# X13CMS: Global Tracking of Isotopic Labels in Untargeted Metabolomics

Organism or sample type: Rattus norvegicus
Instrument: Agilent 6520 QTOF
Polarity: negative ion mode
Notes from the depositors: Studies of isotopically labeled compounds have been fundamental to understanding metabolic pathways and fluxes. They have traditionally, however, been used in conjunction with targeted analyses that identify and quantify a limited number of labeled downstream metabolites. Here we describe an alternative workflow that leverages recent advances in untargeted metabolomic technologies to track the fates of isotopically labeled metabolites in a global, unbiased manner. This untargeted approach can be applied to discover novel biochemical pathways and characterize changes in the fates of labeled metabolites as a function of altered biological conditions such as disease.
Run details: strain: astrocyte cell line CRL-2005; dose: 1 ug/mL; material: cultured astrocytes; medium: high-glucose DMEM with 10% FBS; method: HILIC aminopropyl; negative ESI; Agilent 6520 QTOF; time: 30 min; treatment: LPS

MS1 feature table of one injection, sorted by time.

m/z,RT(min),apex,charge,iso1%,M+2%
154.026,19.27,3.4e3,-,-,-
588.978,19.31,2.7e3,-,-,-
564.931,19.32,2.8e3,-,-,-
519.937,19.34,3.0e3,-,-,-
670.984,19.34,2.6e3,-,-,-
426.057,19.34,2.5e3,-,-,-
344.058,19.35,3.4e3,-,-,-
368.102,19.35,2.6e3,-,-,-
648.938,19.37,2.7e3,-,-,-
555.071,19.38,4.2e3,-,-,-
699.651,19.38,2.8e3,-,-,-
404.012,19.38,2.5e3,-,-,-
257.073,19.40,4.4e3,-,-,-
146.982,19.42,1.1e4,-,-,-
792.419,19.42,2.5e3,-,-,-
508.981,19.43,4.2e3,-,-,-
613.027,19.43,3.0e3,-,-,-
484.939,19.45,4.2e3,-,-,-
451.021,19.45,3.6e3,-,-,-
566.938,19.45,3.3e3,-,-,-
540.891,19.45,2.8e3,-,-,-
533.022,19.46,2.7e3,-,-,-
473.070,19.48,7.0e3,-,-,-
148.980,19.48,4.0e3,-,-,-
666.845,19.48,3.0e3,-,-,-
753.748,19.48,2.8e3,-,-,-
369.021,19.49,5.2e3,-,-,-
588.984,19.49,3.6e3,-,-,-
389.007,19.49,2.6e3,-,-,-
391.068,19.52,1.2e4,-,-,-
531.027,19.52,5.6e3,-,-,-
811.719,19.52,2.6e3,-,-,-
482.937,19.54,4.7e3,-,-,-
844.569,19.54,3.5e3,-,-,-
564.938,19.54,3.2e3,-,-,-
871.625,19.54,2.9e3,-,-,-
424.981,19.56,7.8e3,-,-,-
506.982,19.56,5.4e3,-,-,-
903.529,19.56,3.0e3,-,-,-
449.026,19.57,8.4e3,-,-,-
426.981,19.57,5.5e3,-,-,-
877.509,19.57,2.7e3,-,-,-
933.504,19.57,2.7e3,-,-,-
1078.399,19.57,2.7e3,-,-,-
568.970,19.57,2.6e3,-,-,-
770.936,19.57,2.5e3,-,-,-
88.040,19.59,6.2e3,-,-,-
460.894,19.59,4.0e3,-,-,-
962.475,19.59,3.1e3,-,-,-
600.852,19.59,2.6e3,-,-,-
626.926,19.59,2.5e3,-,-,-
727.640,19.59,2.5e3,-,-,-
542.896,19.60,3.5e3,-,-,-
757.626,19.60,2.8e3,-,-,-
624.894,19.62,3.0e3,-,-,-
694.740,19.62,2.5e3,-,-,-
839.727,19.63,3.1e3,-,-,-
666.835,19.65,3.8e3,-,-,-
844.555,19.65,3.6e3,-,-,-
843.636,19.65,2.7e3,-,-,-
518.850,19.65,2.7e3,-,-,-
636.781,19.65,2.6e3,-,-,-
901.594,19.65,2.6e3,-,-,-
810.733,19.67,2.5e3,-,-,-
844.584,19.68,3.4e3,-,-,-
310.068,19.68,2.8e3,-,-,-
812.678,19.68,2.6e3,-,-,-
863.819,19.70,2.6e3,-,-,-
814.651,19.70,2.6e3,-,-,-
1074.538,19.70,2.6e3,-,-,-
989.536,19.70,2.5e3,-,-,-
755.704,19.71,3.4e3,-,-,-
666.685,19.71,2.8e3,-,-,-
731.627,19.71,2.7e3,-,-,-
960.544,19.71,2.6e3,-,-,-
874.543,19.71,2.6e3,-,-,-
842.680,19.73,3.6e3,-,-,-
783.683,19.73,2.7e3,-,-,-
933.496,19.73,2.6e3,-,-,-
675.029,19.73,2.5e3,-,-,-
402.937,19.74,6.3e3,-,-,-
400.934,19.74,6.2e3,-,-,-
458.891,19.74,3.2e3,-,-,-
1018.545,19.74,2.9e3,-,-,-
757.620,19.74,2.7e3,-,-,-
775.866,19.74,2.7e3,-,-,-
785.656,19.74,2.7e3,-,-,-
837.758,19.74,2.6e3,-,-,-
845.562,19.74,2.6e3,-,-,-
900.669,19.76,3.4e3,-,-,-
787.596,19.76,3.2e3,-,-,-
344.979,19.77,8.3e3,-,-,-
754.706,19.77,3.1e3,-,-,-
367.023,19.79,1.4e4,-,-,-
900.537,19.79,4.1e3,-,-,-
748.863,19.79,2.9e3,-,-,-
716.969,19.79,2.7e3,-,-,-
723.801,19.81,4.1e3,-,-,-
775.875,19.81,3.0e3,-,-,-
749.791,19.81,2.9e3,-,-,-
